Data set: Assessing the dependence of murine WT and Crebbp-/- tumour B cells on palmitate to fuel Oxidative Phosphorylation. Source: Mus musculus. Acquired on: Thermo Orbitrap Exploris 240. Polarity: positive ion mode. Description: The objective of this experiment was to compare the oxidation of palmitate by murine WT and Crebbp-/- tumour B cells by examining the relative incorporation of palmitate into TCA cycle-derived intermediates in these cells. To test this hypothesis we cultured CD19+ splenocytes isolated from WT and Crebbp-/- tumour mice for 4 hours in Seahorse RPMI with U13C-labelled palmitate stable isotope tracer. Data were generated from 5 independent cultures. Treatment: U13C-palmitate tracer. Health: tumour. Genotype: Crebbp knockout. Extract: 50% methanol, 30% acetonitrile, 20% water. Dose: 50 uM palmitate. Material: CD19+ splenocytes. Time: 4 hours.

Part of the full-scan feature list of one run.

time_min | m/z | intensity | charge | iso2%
7.97 | 366.118 | 5.5e4 | - | -
7.98 | 426.048 | 2.7e5 | - | -
7.98 | 405.200 | 1.3e5 | - | -
7.98 | 289.139 | 6.5e4 | - | -
8.00 | 148.080 | 1.3e6 | - | -
8.00 | 107.081 | 7.1e5 | - | -
8.00 | 392.034 | 7.5e4 | - | -
8.00 | 112.076 | 5.8e4 | - | -
8.01 | 301.143 | 1.5e5 | - | -
8.03 | 275.091 | 8.0e4 | - | -
8.03 | 251.103 | 5.4e4 | - | -
8.04 | 677.137 | 9.2e4 | - | -
8.04 | 146.980 | 8.9e4 | - | -
8.04 | 291.069 | 8.5e4 | - | -
8.04 | 279.159 | 6.9e4 | - | -
8.06 | 107.081 | 1.1e6 | - | -
8.06 | 108.084 | 3.0e5 | - | -
8.06 | 542.164 | 1.2e5 | 1 | -
8.06 | 179.048 | 1.1e5 | - | -
8.06 | 89.070 | 1.1e5 | - | -
8.06 | 438.379 | 9.9e4 | - | -
8.06 | 543.156 | 7.7e4 | - | -
8.06 | 326.108 | 7.4e4 | - | -
8.06 | 82.053 | 5.9e4 | - | -
8.06 | 199.169 | 5.6e4 | - | -
8.06 | 323.145 | 5.4e4 | - | -
8.07 | 150.067 | 9.4e5 | - | -
8.07 | 152.074 | 3.6e5 | - | -
8.07 | 151.070 | 3.6e5 | - | -
8.07 | 615.175 | 3.6e5 | 1 | 10
8.07 | 311.101 | 2.8e5 | - | -
8.07 | 486.281 | 2.4e5 | 1 | -
8.07 | 144.982 | 2.0e5 | - | -
8.07 | 318.169 | 1.8e5 | - | -
8.07 | 313.108 | 1.8e5 | - | -
8.07 | 730.267 | 7.4e4 | - | -
8.07 | 163.133 | 7.2e4 | - | -
8.07 | 177.033 | 7.0e4 | - | -
8.07 | 119.090 | 6.3e4 | - | -
8.07 | 233.059 | 5.4e4 | - | -
8.09 | 149.064 | 6.2e5 | - | -
8.09 | 186.124 | 5.5e5 | - | -
8.09 | 637.157 | 2.5e5 | 1 | -
8.09 | 655.155 | 1.5e5 | - | -
8.09 | 309.089 | 1.4e5 | - | -
8.09 | 541.148 | 1.1e5 | - | -
8.09 | 563.143 | 1.0e5 | - | -
8.09 | 875.205 | 7.8e4 | - | -
8.09 | 752.249 | 7.7e4 | - | -
8.09 | 659.140 | 7.7e4 | - | -
8.09 | 346.038 | 6.3e4 | - | -
8.09 | 77.023 | 6.2e4 | - | -
8.09 | 283.227 | 6.0e4 | - | -
8.09 | 91.058 | 5.5e4 | - | -
8.11 | 352.055 | 2.3e5 | - | -
8.11 | 153.077 | 2.2e5 | - | -
8.11 | 312.105 | 2.0e5 | - | -
8.11 | 332.562 | 1.7e5 | - | -
8.11 | 323.102 | 1.1e5 | - | -
8.11 | 587.249 | 1.1e5 | - | -
8.11 | 215.158 | 6.3e4 | - | -
8.11 | 523.193 | 5.8e4 | - | -
8.12 | 118.086 | 1.2e6 | - | -
8.12 | 541.161 | 7.3e5 | - | -
8.12 | 346.047 | 2.2e5 | - | -
8.12 | 306.076 | 1.7e5 | - | -
8.12 | 131.118 | 6.6e4 | - | -
8.12 | 73.791 | 6.5e4 | - | -
8.12 | 76.021 | 5.6e4 | - | -
8.12 | 386.068 | 5.5e4 | - | -
8.14 | 132.057 | 8.4e5 | - | -
8.14 | 329.174 | 1.9e5 | - | -
8.14 | 182.085 | 9.4e4 | - | -
8.14 | 101.060 | 9.3e4 | - | -
8.14 | 493.091 | 8.7e4 | - | -
8.14 | 522.189 | 7.8e4 | - | -
8.14 | 405.190 | 5.6e4 | - | -
8.14 | 114.055 | 5.4e4 | - | -
8.15 | 422.185 | 1.1e5 | - | -
8.15 | 88.039 | 8.6e4 | - | -
8.15 | 182.190 | 6.2e4 | - | -
8.17 | 148.056 | 1.8e5 | - | -
8.17 | 686.099 | 1.6e5 | - | -
8.17 | 212.109 | 1.5e5 | - | -
8.17 | 361.183 | 1.3e5 | - | -
8.17 | 768.123 | 1.2e5 | 1 | -
8.17 | 403.112 | 9.6e4 | - | -
8.17 | 206.102 | 8.1e4 | - | -
8.17 | 350.327 | 7.2e4 | - | -
8.17 | 201.112 | 6.0e4 | - | -
8.17 | 168.044 | 5.5e4 | - | -
8.18 | 186.124 | 6.1e5 | - | -
8.18 | 150.071 | 1.5e5 | - | -
8.18 | 252.049 | 9.0e4 | - | -
8.18 | 333.061 | 8.8e4 | - | -
8.18 | 345.084 | 8.1e4 | - | -
8.18 | 335.068 | 7.5e4 | - | -
8.18 | 321.096 | 7.4e4 | - | -
8.18 | 328.202 | 7.2e4 | - | -
8.18 | 277.199 | 7.2e4 | - | -
